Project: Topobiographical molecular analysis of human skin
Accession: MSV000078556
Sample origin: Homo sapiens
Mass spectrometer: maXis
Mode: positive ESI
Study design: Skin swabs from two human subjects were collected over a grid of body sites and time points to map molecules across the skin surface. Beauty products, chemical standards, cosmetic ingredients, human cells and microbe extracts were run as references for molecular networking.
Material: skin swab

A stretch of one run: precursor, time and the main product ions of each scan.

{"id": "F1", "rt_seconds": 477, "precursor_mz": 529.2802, "ions": [[117.0962, 25], [135.1202, 32], [142.9375, 93], [239.1417, 52], [363.2104, 27], [405.3542, 42], [425.3162, 39], [447.3239, 35], [449.3246, 33], [449.3826, 31], [450.4151, 83], [451.4210, 40], [527.3866, 49], [529.2762, 999]]}

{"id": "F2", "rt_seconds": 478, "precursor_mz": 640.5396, "ions": [[134.0881, 114], [141.1127, 194], [166.0877, 84], [180.1159, 84], [195.1181, 95], [300.1842, 106], [313.1936, 99], [545.4572, 114], [546.4666, 87], [559.4199, 171], [573.4337, 133], [595.4658, 156], [638.1021, 99], [640.5344, 999]]}

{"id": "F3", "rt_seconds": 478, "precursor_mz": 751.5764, "ions": [[115.1102, 63], [117.0912, 40], [173.1529, 69], [175.1286, 45], [231.1985, 32], [233.1745, 43], [291.2144, 25], [743.0474, 38], [743.5571, 31], [748.5948, 22], [749.4169, 30], [749.4633, 30], [749.5264, 25], [751.5720, 999]]}

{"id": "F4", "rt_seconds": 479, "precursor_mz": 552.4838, "ions": [[127.1479, 66], [133.0844, 207], [177.1090, 141], [221.1393, 68], [269.2792, 69], [283.1732, 70], [313.3080, 142], [327.1951, 170], [328.2045, 64], [427.3396, 163], [428.3360, 57], [507.4223, 244], [508.4252, 70], [552.4802, 999]]}

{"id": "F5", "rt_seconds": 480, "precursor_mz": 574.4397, "ions": [[133.0825, 50], [135.0415, 35], [160.0982, 35], [189.1626, 38], [198.1008, 35], [337.1015, 45], [450.4121, 78], [536.9875, 56], [537.4990, 37], [555.4605, 51], [571.3769, 53], [571.4815, 56], [572.4048, 56], [574.4345, 999]]}

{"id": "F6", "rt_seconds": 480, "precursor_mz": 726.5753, "ions": [[137.1009, 78], [143.1062, 78], [199.1768, 111], [228.1609, 78], [335.7122, 85], [365.1402, 98], [396.3727, 91], [459.2745, 98], [604.4463, 107], [647.4494, 98], [665.5271, 88], [709.5399, 299], [710.5410, 98], [726.5736, 999]]}

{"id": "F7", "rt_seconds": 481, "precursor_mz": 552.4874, "ions": [[133.0856, 115], [133.1001, 112], [265.1584, 73], [427.3378, 118], [428.3465, 100], [470.9486, 82], [471.3651, 209], [472.3684, 88], [507.2964, 148], [507.4232, 294], [508.4280, 139], [509.4247, 106], [525.4358, 76], [552.4807, 999]]}

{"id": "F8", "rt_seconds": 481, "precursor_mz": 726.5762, "ions": [[177.1130, 90], [219.1317, 149], [221.1403, 94], [249.1867, 94], [265.1617, 102], [365.1401, 94], [617.4692, 86], [647.4699, 94], [709.5393, 118], [723.3280, 106], [724.5345, 121], [724.8099, 98], [725.0008, 90], [726.5710, 999]]}

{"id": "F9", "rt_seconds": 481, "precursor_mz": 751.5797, "ions": [[115.1109, 123], [116.1151, 30], [117.0915, 35], [133.0865, 26], [173.1518, 167], [175.1348, 28], [231.1894, 36], [233.1741, 56], [289.2284, 25], [429.2840, 24], [743.5610, 27], [749.4031, 46], [749.5196, 56], [751.5726, 999]]}

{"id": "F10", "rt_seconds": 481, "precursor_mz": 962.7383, "ions": [[115.1093, 75], [173.1516, 117], [174.1559, 50], [183.9220, 48], [231.1943, 157], [311.2923, 289], [312.2975, 92], [407.3007, 48], [529.2617, 54], [623.3392, 75], [624.3328, 90], [945.7012, 52], [946.7029, 50], [962.7335, 999]]}

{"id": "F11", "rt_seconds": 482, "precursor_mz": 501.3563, "ions": [[141.1144, 100], [146.1019, 60], [185.1374, 79], [195.1238, 144], [201.1685, 79], [225.1529, 60], [405.3563, 899], [406.3600, 388], [407.3611, 112], [422.3831, 142], [440.3289, 81], [498.3678, 116], [499.3707, 63], [501.3526, 999]]}

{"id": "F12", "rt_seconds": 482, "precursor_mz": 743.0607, "ions": [[115.1092, 243], [117.0899, 175], [141.1102, 169], [173.1515, 326], [175.1303, 157], [231.1971, 252], [241.1986, 172], [269.7189, 206], [299.2398, 146], [356.7855, 132], [397.3303, 157], [443.8253, 137], [741.4587, 195], [743.0596, 999]]}

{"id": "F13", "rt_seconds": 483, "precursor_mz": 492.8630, "ions": [[115.1117, 309], [173.1533, 729], [231.1937, 372], [233.1750, 210], [243.1763, 490], [289.2342, 203], [481.8697, 816], [482.3718, 637], [482.8712, 265], [484.3440, 758], [484.8469, 384], [490.3854, 268], [490.8831, 463], [492.8614, 999]]}

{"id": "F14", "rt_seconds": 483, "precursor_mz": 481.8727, "ions": [[115.1110, 103], [117.0911, 90], [173.1522, 357], [175.1304, 89], [231.1934, 152], [233.1714, 67], [243.1767, 70], [269.7134, 83], [347.2754, 67], [424.3283, 79], [463.3969, 999], [464.4016, 163], [465.4015, 77], [481.8696, 169]]}

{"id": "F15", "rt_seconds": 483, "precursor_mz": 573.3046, "ions": [[117.0682, 27], [133.0872, 41], [142.9394, 65], [156.1831, 29], [209.1244, 28], [405.2930, 50], [469.3524, 38], [470.3501, 28], [494.4426, 118], [495.4444, 41], [522.7278, 28], [528.9830, 28], [569.4852, 37], [573.3022, 999]]}

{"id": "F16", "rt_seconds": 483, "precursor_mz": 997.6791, "ions": [[135.0417, 81], [161.0945, 136], [199.0378, 105], [295.1671, 117], [296.1711, 54], [397.3272, 999], [398.3333, 244], [399.3301, 89], [467.2194, 109], [573.2956, 141], [601.3441, 86], [623.3322, 606], [624.3343, 246], [625.3383, 89]]}

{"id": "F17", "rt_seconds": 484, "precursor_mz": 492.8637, "ions": [[115.1107, 307], [173.1526, 659], [214.1532, 262], [231.1929, 210], [243.1746, 221], [269.7184, 189], [481.8691, 776], [482.3716, 393], [482.8730, 220], [484.3480, 723], [484.8478, 504], [490.3824, 267], [490.8835, 181], [492.8607, 999]]}

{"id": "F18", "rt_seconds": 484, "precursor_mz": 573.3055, "ions": [[142.9379, 73], [183.1005, 39], [243.1270, 37], [283.1697, 46], [405.3029, 50], [449.3149, 56], [449.3855, 42], [453.3487, 40], [469.3552, 40], [494.4413, 341], [495.4458, 112], [571.3559, 47], [571.4194, 44], [573.3035, 999]]}

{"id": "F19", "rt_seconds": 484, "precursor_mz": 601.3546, "ions": [[135.0437, 498], [146.0747, 129], [161.0939, 999], [162.0989, 112], [295.1692, 359], [296.1689, 125], [309.1638, 91], [311.2557, 98], [402.2845, 102], [451.2595, 264], [471.3513, 88], [472.3705, 102], [473.3672, 88], [599.4496, 420]]}

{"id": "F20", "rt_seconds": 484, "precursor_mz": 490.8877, "ions": [[115.1104, 379], [117.0890, 127], [173.1524, 511], [214.1553, 146], [231.1942, 135], [243.1720, 132], [272.1960, 168], [481.8700, 999], [482.3724, 528], [482.8736, 150], [484.3470, 902], [484.8486, 358], [485.3479, 131], [490.8858, 245]]}

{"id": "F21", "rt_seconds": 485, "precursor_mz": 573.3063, "ions": [[142.9353, 63], [151.0356, 43], [155.0149, 38], [175.0581, 48], [285.1773, 40], [313.2040, 50], [449.3838, 58], [453.3485, 57], [469.3478, 48], [493.4087, 45], [494.4390, 309], [495.4412, 136], [537.9970, 40], [573.3010, 999]]}

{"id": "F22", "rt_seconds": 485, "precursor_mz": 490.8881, "ions": [[115.1117, 218], [117.0897, 142], [173.1523, 486], [214.1547, 209], [231.1931, 175], [243.1741, 162], [269.7192, 137], [481.8700, 999], [482.3711, 678], [482.8742, 179], [484.3469, 632], [484.8474, 318], [485.3502, 128], [490.8852, 195]]}

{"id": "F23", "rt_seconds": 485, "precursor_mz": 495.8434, "ions": [[115.1110, 133], [173.1528, 513], [185.1332, 119], [214.1526, 276], [243.1752, 118], [272.1985, 124], [301.2158, 167], [484.3474, 553], [484.8485, 668], [485.3500, 277], [492.8611, 999], [493.3637, 676], [493.8635, 229], [495.8389, 869]]}

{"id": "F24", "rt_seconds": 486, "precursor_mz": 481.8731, "ions": [[115.1112, 500], [117.0908, 165], [173.1529, 999], [175.1327, 209], [214.1550, 195], [231.1938, 343], [233.1739, 166], [243.1720, 163], [269.7173, 163], [272.1956, 132], [289.2360, 205], [298.7375, 187], [347.2777, 152], [481.8698, 445]]}

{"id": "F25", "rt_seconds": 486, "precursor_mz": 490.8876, "ions": [[115.1107, 307], [117.0906, 170], [173.1513, 616], [214.1555, 222], [231.1942, 182], [233.1732, 210], [243.1759, 177], [481.8693, 999], [482.3710, 627], [482.8727, 254], [484.3466, 607], [484.8471, 349], [485.3460, 170], [490.8859, 193]]}

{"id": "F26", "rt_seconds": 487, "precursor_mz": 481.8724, "ions": [[115.1115, 376], [117.0900, 178], [173.1519, 801], [214.1535, 181], [231.1930, 464], [233.1736, 285], [243.1750, 236], [261.2019, 178], [272.1960, 178], [289.2379, 209], [298.7373, 173], [301.2162, 167], [405.3173, 236], [481.8681, 999]]}

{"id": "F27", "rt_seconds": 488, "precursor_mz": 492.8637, "ions": [[115.1107, 247], [173.1523, 408], [214.1544, 309], [231.1944, 245], [243.1768, 151], [289.2326, 159], [301.2186, 156], [330.2415, 125], [481.8687, 423], [482.3680, 290], [484.3479, 999], [484.8467, 369], [490.3797, 168], [492.8601, 806]]}

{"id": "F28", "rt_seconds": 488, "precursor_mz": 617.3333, "ions": [[131.0059, 20], [151.0307, 31], [195.0581, 20], [239.0863, 46], [265.1010, 23], [309.1246, 29], [361.2585, 37], [497.3791, 78], [513.3770, 35], [537.3802, 32], [538.4650, 179], [539.4653, 63], [540.4717, 22], [617.3293, 999]]}

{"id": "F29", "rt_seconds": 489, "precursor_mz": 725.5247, "ions": [[117.0887, 83], [124.0813, 83], [133.0848, 231], [177.1106, 107], [221.1444, 71], [386.3161, 46], [603.4344, 48], [643.5164, 49], [647.4755, 76], [683.3832, 53], [717.0227, 53], [723.4811, 56], [723.5793, 75], [725.5201, 999]]}

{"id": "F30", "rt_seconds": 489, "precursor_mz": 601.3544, "ions": [[133.0627, 46], [135.0424, 154], [161.0585, 132], [161.0948, 122], [189.0534, 999], [190.0565, 144], [215.1058, 41], [281.1529, 46], [295.0940, 76], [321.1462, 157], [322.1498, 51], [471.2135, 498], [472.2162, 152], [473.2220, 48]]}

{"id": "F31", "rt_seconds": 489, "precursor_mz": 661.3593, "ions": [[107.0053, 22], [142.9350, 34], [229.1367, 22], [239.0850, 71], [309.1238, 21], [361.2659, 25], [537.3696, 33], [541.4079, 184], [542.4103, 79], [581.3907, 23], [582.4865, 38], [589.4880, 19], [659.4676, 27], [661.3552, 999]]}

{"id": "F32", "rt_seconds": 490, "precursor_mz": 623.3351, "ions": [[111.0449, 22], [156.1159, 27], [217.1331, 24], [232.1333, 26], [233.1748, 26], [284.2614, 24], [334.9623, 25], [566.8816, 30], [572.9208, 45], [574.8923, 35], [606.4962, 25], [620.3388, 29], [621.4181, 34], [623.3314, 999]]}

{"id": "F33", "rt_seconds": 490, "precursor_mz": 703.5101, "ions": [[133.0856, 78], [146.0914, 62], [177.1093, 104], [221.1377, 43], [267.2312, 40], [312.2937, 65], [575.3898, 46], [582.4858, 41], [603.4479, 82], [604.4509, 62], [617.3216, 85], [694.9987, 40], [700.4890, 58], [703.5040, 999]]}

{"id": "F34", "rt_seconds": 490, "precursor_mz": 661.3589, "ions": [[142.9391, 21], [177.1089, 49], [195.0577, 24], [239.0857, 31], [265.1003, 26], [309.1286, 18], [361.2642, 17], [537.3744, 20], [541.4059, 109], [542.4105, 86], [581.3981, 22], [582.4908, 41], [659.4693, 63], [661.3557, 999]]}

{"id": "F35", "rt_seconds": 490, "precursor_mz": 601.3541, "ions": [[135.0436, 486], [136.0455, 107], [161.0585, 105], [161.0956, 201], [189.0533, 413], [190.0569, 100], [215.1059, 468], [241.0863, 151], [256.1095, 250], [295.0949, 650], [296.0984, 137], [471.2148, 999], [472.2192, 311], [473.2207, 105]]}

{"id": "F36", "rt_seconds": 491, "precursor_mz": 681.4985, "ions": [[133.0845, 190], [177.1127, 50], [337.1046, 52], [365.1337, 64], [559.4179, 261], [560.4195, 49], [582.4921, 57], [598.4868, 110], [599.4922, 68], [603.4416, 286], [604.4420, 94], [678.3312, 117], [679.3304, 68], [681.4930, 999]]}

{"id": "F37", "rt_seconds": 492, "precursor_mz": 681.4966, "ions": [[133.0845, 114], [177.1100, 74], [559.4156, 248], [560.4218, 105], [582.4980, 87], [598.4877, 356], [599.4938, 144], [600.4882, 67], [603.4431, 999], [604.4498, 274], [639.3699, 57], [678.3335, 52], [679.3344, 61], [681.4942, 427]]}

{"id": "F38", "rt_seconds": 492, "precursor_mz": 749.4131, "ions": [[115.1099, 136], [117.0878, 124], [173.1519, 298], [231.1926, 144], [233.1733, 92], [269.7192, 166], [270.2193, 105], [289.2373, 92], [298.7416, 109], [327.7580, 96], [629.4590, 281], [630.4648, 101], [648.4737, 131], [749.4103, 999]]}

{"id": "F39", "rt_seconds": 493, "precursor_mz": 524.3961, "ions": [[101.0575, 124], [107.0850, 274], [133.0856, 133], [135.1172, 153], [137.1332, 174], [159.1021, 158], [173.1521, 153], [207.1395, 141], [259.1544, 261], [260.1553, 149], [311.3007, 207], [507.4226, 191], [521.2075, 153], [524.3902, 999]]}

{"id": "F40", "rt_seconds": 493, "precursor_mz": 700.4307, "ions": [[239.0855, 38], [265.1041, 32], [541.4081, 33], [559.4241, 51], [575.3930, 30], [585.4336, 308], [603.4431, 999], [604.4460, 403], [605.4482, 107], [619.4140, 89], [697.4972, 32]]}

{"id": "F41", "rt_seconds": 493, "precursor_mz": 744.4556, "ions": [[115.1110, 97], [117.0896, 75], [173.1523, 145], [175.1319, 51], [214.1548, 90], [231.1932, 97], [233.1759, 100], [289.2379, 57], [298.7362, 46], [629.4570, 105], [647.4690, 999], [648.4722, 417], [649.4691, 55], [663.4423, 52]]}

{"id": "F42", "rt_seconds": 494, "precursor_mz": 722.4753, "ions": [[513.3424, 32], [585.4221, 33], [598.4909, 44], [625.4840, 100], [626.5161, 162], [627.5240, 75], [629.5175, 33], [642.5137, 999], [643.5167, 308], [644.5190, 85], [647.4683, 201], [661.3525, 33], [719.3846, 37], [719.5120, 74]]}

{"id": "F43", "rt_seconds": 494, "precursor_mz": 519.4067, "ions": [[115.1096, 222], [117.0894, 260], [173.1544, 361], [269.7180, 329], [272.1953, 378], [298.7446, 170], [311.2917, 835], [505.4059, 240], [510.8913, 999], [511.3926, 664], [511.8921, 396], [513.3682, 407], [513.8688, 234], [519.4000, 944]]}

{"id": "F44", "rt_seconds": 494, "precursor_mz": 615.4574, "ions": [[102.0640, 25], [117.0912, 23], [124.0796, 37], [133.0844, 103], [169.1920, 22], [177.1109, 51], [187.1418, 20], [221.1380, 26], [537.4321, 30], [606.9473, 99], [607.4382, 53], [609.4187, 31], [613.3382, 30], [615.4548, 999]]}

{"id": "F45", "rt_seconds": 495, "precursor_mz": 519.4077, "ions": [[115.1105, 248], [117.0893, 130], [173.1516, 463], [231.1935, 237], [270.2180, 110], [298.7393, 120], [311.2921, 211], [510.8921, 999], [511.3946, 711], [511.8945, 219], [513.3689, 470], [513.8699, 182], [514.3754, 106], [519.4037, 809]]}

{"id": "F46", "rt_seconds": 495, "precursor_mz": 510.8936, "ions": [[115.1097, 448], [117.0908, 264], [173.1521, 574], [175.1355, 205], [231.1952, 782], [233.1756, 267], [269.7180, 507], [272.1977, 155], [298.7396, 328], [405.3220, 190], [462.3547, 255], [464.8304, 185], [508.3965, 167], [510.8895, 999]]}

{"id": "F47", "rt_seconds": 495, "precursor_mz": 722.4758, "ions": [[157.0863, 48], [177.1094, 55], [196.9776, 42], [227.1934, 67], [236.1551, 39], [410.2673, 39], [598.5134, 55], [625.4836, 173], [626.5211, 173], [627.5136, 55], [642.5134, 999], [643.5170, 289], [644.5209, 112], [647.4666, 199]]}

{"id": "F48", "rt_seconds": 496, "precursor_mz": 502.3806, "ions": [[115.1120, 299], [117.0914, 369], [118.0954, 125], [173.1522, 999], [175.1312, 492], [231.1933, 178], [233.1732, 484], [234.1786, 238], [291.2140, 266], [349.2563, 218], [407.3020, 178], [425.3131, 138], [499.3947, 201], [500.4019, 120]]}

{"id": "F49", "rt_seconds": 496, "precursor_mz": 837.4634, "ions": [[265.1002, 29], [445.3245, 25], [629.4488, 25], [705.3660, 37], [708.4842, 34], [717.5114, 242], [718.5098, 147], [719.5239, 31], [735.5110, 50], [736.5227, 126], [737.5234, 66], [750.4048, 29], [758.5687, 42], [837.4614, 999]]}

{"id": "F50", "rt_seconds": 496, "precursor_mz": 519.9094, "ions": [[115.1109, 220], [117.0901, 117], [173.1533, 398], [214.1550, 113], [231.1950, 137], [269.7177, 225], [298.7386, 118], [510.8911, 999], [511.3931, 749], [511.8948, 247], [513.3691, 492], [513.8702, 222], [514.3719, 100], [519.9050, 435]]}

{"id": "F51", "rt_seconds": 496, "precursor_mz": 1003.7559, "ions": [[115.1095, 305], [117.0891, 146], [173.1520, 993], [175.1295, 170], [231.1937, 999], [233.1687, 146], [249.2059, 146], [289.2343, 316], [290.2381, 146], [347.2756, 255], [405.3230, 208], [906.6716, 179], [911.6232, 249], [1003.7438, 340]]}

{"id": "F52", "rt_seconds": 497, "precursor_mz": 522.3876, "ions": [[115.1107, 298], [173.1524, 512], [214.1545, 162], [231.1940, 185], [269.7174, 173], [510.8900, 729], [511.3918, 730], [511.8926, 299], [513.3682, 545], [513.8715, 386], [519.4052, 413], [519.9056, 473], [520.4067, 184], [522.3829, 999]]}

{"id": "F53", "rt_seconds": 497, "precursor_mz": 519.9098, "ions": [[115.1105, 198], [117.0896, 113], [173.1522, 398], [214.1544, 115], [231.1948, 125], [243.1756, 86], [269.7181, 169], [298.7365, 100], [510.8910, 999], [511.3923, 648], [511.8943, 205], [513.3678, 422], [513.8696, 262], [519.9055, 390]]}

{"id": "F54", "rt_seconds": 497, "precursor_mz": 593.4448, "ions": [[102.0680, 70], [177.1142, 72], [212.8613, 72], [262.1915, 67], [421.8246, 83], [458.7705, 118], [473.3116, 67], [503.3285, 81], [515.3904, 78], [584.9294, 390], [585.4295, 258], [587.4083, 124], [591.4000, 75], [593.4411, 999]]}

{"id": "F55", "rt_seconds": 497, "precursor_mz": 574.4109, "ions": [[133.0831, 87], [221.1366, 62], [333.1843, 62], [562.9118, 353], [563.4172, 191], [563.9131, 70], [565.3947, 134], [565.8925, 83], [566.3949, 68], [569.3117, 66], [571.4283, 999], [571.9302, 743], [572.4314, 345], [574.4089, 830]]}

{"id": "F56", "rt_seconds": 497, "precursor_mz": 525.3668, "ions": [[173.1538, 270], [185.1322, 198], [214.1550, 166], [231.1948, 135], [243.1750, 189], [301.2164, 122], [513.3683, 301], [513.8703, 569], [514.3717, 328], [521.8819, 620], [522.3830, 999], [522.8857, 617], [523.3871, 209], [525.3616, 475]]}

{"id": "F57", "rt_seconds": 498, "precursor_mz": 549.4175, "ions": [[102.0660, 45], [131.0659, 30], [133.0854, 56], [177.1099, 54], [245.1348, 54], [265.1584, 38], [417.2299, 51], [540.9002, 265], [541.4028, 159], [541.9063, 102], [542.4083, 40], [543.3781, 80], [543.8771, 54], [549.4149, 999]]}

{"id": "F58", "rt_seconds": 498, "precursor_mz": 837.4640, "ions": [[183.0118, 35], [287.1448, 31], [431.9378, 32], [461.5043, 32], [524.3505, 32], [705.3777, 57], [717.5086, 372], [718.5147, 87], [719.5144, 81], [735.5257, 31], [736.5242, 202], [737.5219, 119], [835.5535, 47], [837.4614, 999]]}

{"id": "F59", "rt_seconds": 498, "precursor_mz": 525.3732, "ions": [[115.1113, 112], [173.1521, 185], [185.1333, 74], [214.1541, 123], [243.1741, 117], [272.1945, 151], [301.2145, 71], [513.3716, 183], [513.8697, 354], [514.3711, 211], [521.8829, 547], [522.3839, 999], [522.8860, 437], [523.3848, 180]]}

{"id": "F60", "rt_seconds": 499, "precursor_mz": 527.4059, "ions": [[133.0849, 127], [221.1347, 39], [518.8877, 354], [519.3876, 230], [519.8900, 63], [521.3607, 64], [521.8655, 118], [522.3696, 53], [524.3583, 944], [524.8605, 999], [525.2834, 44], [525.3616, 530], [525.8639, 122], [527.4023, 780]]}
